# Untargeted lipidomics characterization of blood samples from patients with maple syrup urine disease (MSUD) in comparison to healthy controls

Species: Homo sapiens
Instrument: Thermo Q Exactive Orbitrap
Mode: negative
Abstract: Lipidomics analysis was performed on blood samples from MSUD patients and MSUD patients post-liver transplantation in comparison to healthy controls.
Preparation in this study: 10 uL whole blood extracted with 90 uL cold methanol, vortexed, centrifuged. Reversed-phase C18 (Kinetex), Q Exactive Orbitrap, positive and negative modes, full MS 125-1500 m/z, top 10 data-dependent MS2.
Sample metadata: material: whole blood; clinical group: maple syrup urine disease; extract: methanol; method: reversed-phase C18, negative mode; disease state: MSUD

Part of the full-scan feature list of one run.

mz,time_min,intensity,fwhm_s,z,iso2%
423.1618,4.34,2.2e4,34,-,-
633.0359,4.34,2.2e4,5,-,-
469.0295,4.35,8.9e4,6,-,-
485.0036,4.35,8.4e4,9,-,-
649.0103,4.35,4.3e4,30,-,-
418.9744,4.35,3.4e4,28,-,-
1405.9485,4.35,2.9e4,25,-,-
681.5315,4.35,2.5e4,31,-,-
375.1666,4.35,2.3e4,18,-,-
132.8666,4.35,2.2e4,18,-,-
261.1344,4.35,2.2e4,14,-,-
229.0716,4.35,2.0e4,16,-,-
195.1496,4.35,1.7e4,3,-,-
437.1775,4.36,1.7e4,5,-,-
706.6359,4.36,1.7e4,4,-,-
202.9869,4.37,1.7e4,5,-,-
397.1490,4.37,1.7e4,4,-,-
339.2193,4.37,1.8e4,7,-,-
253.1447,4.38,1.8e4,6,-,-
743.5437,4.39,1.5e4,3,-,-
329.1971,4.39,1.4e4,2,-,-
239.1587,4.40,1.9e4,17,-,-
381.2461,4.40,1.7e4,9,-,-
313.1298,4.40,1.7e4,5,-,-
168.9885,4.41,7.7e4,79,-,-
128.0340,4.41,2.0e4,22,-,-
169.0497,4.41,1.9e4,15,-,-
223.0821,4.41,1.8e4,6,-,-
343.1400,4.42,1.6e4,2,-,-
310.1778,4.43,1.8e4,16,-,-
151.0390,4.43,1.8e4,3,-,-
211.0584,4.43,1.6e4,9,-,-
239.0960,4.44,8.1e4,76,-,-
567.0066,4.44,6.2e4,29,-,-
664.9840,4.44,3.1e4,30,-,-
659.3431,4.44,2.9e4,32,-,-
633.0360,4.44,2.6e4,18,-,-
746.9872,4.44,2.4e4,8,-,-
297.0473,4.44,2.3e4,42,-,-
483.1522,4.44,2.2e4,22,-,-
384.0788,4.44,2.2e4,17,-,-
388.0302,4.44,2.0e4,6,-,-
397.2447,4.44,1.9e4,13,-,-
836.5465,4.44,1.8e4,3,-,-
343.1762,4.44,1.5e4,3,-,-
435.2027,4.44,1.5e4,4,-,-
166.8343,4.44,1.8e4,3,-,-
485.3488,4.44,1.6e4,6,-,-
347.1350,4.45,2.1e4,3,-,-
135.0439,4.45,1.6e4,11,-,-
821.5675,4.46,1.9e4,11,-,-
300.1527,4.46,1.8e4,9,-,-
275.1141,4.47,1.8e4,20,-,-
339.2214,4.47,2.3e4,15,-,-
367.2324,4.48,2.4e4,35,-,-
303.1450,4.48,1.8e4,4,-,-
429.2860,4.48,1.7e4,20,-,-
642.5760,4.48,1.7e4,7,-,-
495.4422,4.48,1.7e4,3,-,-
399.1555,4.49,3.2e4,40,-,-
339.2333,4.49,1.8e4,5,-,-
299.1139,4.49,1.6e4,4,-,-
370.3046,4.49,1.5e4,4,-,-
310.1567,4.49,1.3e4,4,-,-
582.9807,4.50,4.2e4,29,-,-
613.3961,4.50,2.0e4,5,-,-
299.2229,4.50,2.0e4,5,-,-
549.4230,4.50,1.7e4,11,-,-
440.1518,4.50,1.5e4,3,-,-
381.1044,4.51,4.3e4,41,-,-
179.0738,4.51,2.1e4,26,-,-
459.2260,4.51,2.0e4,19,-,-
535.3588,4.51,1.7e4,7,-,-
255.2150,4.51,1.6e4,5,-,-
389.1822,4.52,2.1e4,9,-,-
387.2029,4.52,1.4e4,5,-,-
743.5440,4.52,1.3e4,5,-,-
271.1918,4.53,1.9e4,5,-,-
287.1867,4.53,1.7e4,4,-,-
704.5690,4.53,1.7e4,9,-,-
384.1468,4.55,2.6e4,33,-,-
283.1192,4.55,2.1e4,20,-,-
199.0607,4.55,1.8e4,10,-,-
299.0993,4.55,1.8e4,5,-,-
836.5439,4.55,1.7e4,2,-,-
143.8673,4.55,1.6e4,4,-,-
512.3615,4.55,1.6e4,6,-,-
789.6132,4.55,1.5e4,3,-,-
584.2725,4.55,1.5e4,4,-,-
158.1257,4.56,1.5e4,4,-,-
437.1773,4.56,2.1e4,10,-,-
375.1669,4.56,1.7e4,8,-,-
338.1882,4.56,1.6e4,4,-,-
468.2893,4.56,1.5e4,4,-,-
370.1308,4.57,2.4e4,36,-,-
215.1649,4.57,2.1e4,36,-,-
773.6344,4.57,1.7e4,3,-,-
355.1121,4.58,4.1e4,47,-,-
347.1351,4.58,2.5e4,3,-,-
422.2065,4.58,2.4e4,25,-,-
